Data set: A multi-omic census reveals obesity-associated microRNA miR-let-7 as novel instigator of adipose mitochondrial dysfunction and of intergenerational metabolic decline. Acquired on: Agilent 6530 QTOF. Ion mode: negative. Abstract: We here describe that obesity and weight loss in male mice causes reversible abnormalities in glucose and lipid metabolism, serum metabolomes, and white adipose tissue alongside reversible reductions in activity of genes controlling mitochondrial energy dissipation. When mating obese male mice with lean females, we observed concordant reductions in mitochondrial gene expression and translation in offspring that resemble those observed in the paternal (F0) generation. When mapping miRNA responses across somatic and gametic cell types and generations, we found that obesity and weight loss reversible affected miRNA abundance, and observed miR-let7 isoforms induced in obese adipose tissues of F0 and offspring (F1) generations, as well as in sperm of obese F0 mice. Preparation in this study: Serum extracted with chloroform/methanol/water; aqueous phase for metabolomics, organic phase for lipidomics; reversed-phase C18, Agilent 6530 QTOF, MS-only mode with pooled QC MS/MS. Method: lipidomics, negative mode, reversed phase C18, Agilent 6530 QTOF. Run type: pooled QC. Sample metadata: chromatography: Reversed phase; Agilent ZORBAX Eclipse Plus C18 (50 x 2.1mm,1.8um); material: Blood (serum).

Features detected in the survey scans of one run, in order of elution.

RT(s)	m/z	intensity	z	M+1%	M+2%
77	306.177	1.1e3	-	-	-
77	292.197	1.1e3	-	-	-
78	305.210	3.3e3	1	24	-
78	295.225	3.2e3	1	30	-
78	217.122	2.2e3	-	-	-
78	256.235	2.2e3	-	-	-
78	365.266	1.9e3	-	-	-
78	337.225	1.4e3	-	-	-
78	202.032	1.1e3	-	-	-
79	171.094	1.7e3	-	-	-
79	598.370	2.0e3	1	54	-
79	565.182	1.1e3	-	-	-
80	225.059	2.4e3	-	-	-
80	211.169	2.7e3	-	-	-
80	610.370	1.2e3	-	-	-
80	417.236	1.1e3	-	-	-
81	165.039	2.7e3	-	-	-
81	363.176	2.2e3	-	-	-
81	664.387	2.2e3	-	-	-
81	1183.712	1.9e3	-	-	-
81	203.027	1.5e3	-	-	-
81	500.291	1.5e3	-	-	-
81	640.376	1.4e3	-	-	-
81	267.091	1.1e3	-	-	-
81	224.024	3.0e3	-	-	-
81	634.338	1.7e3	1	48	-
81	337.229	1.4e3	-	-	-
81	1265.710	1.1e3	1	73	-
82	225.006	2.1e3	-	-	-
82	826.370	1.9e3	-	-	-
82	507.326	1.6e3	-	-	-
82	195.993	1.2e3	-	-	-
82	708.434	1.2e3	-	-	-
82	499.296	3.2e3	1	47	-
82	367.229	2.8e3	-	-	-
82	820.354	2.3e3	-	-	-
82	902.357	1.7e3	1	51	-
82	375.179	1.5e3	-	-	-
82	181.008	1.2e3	-	-	-
82	1184.714	1.2e3	-	-	-
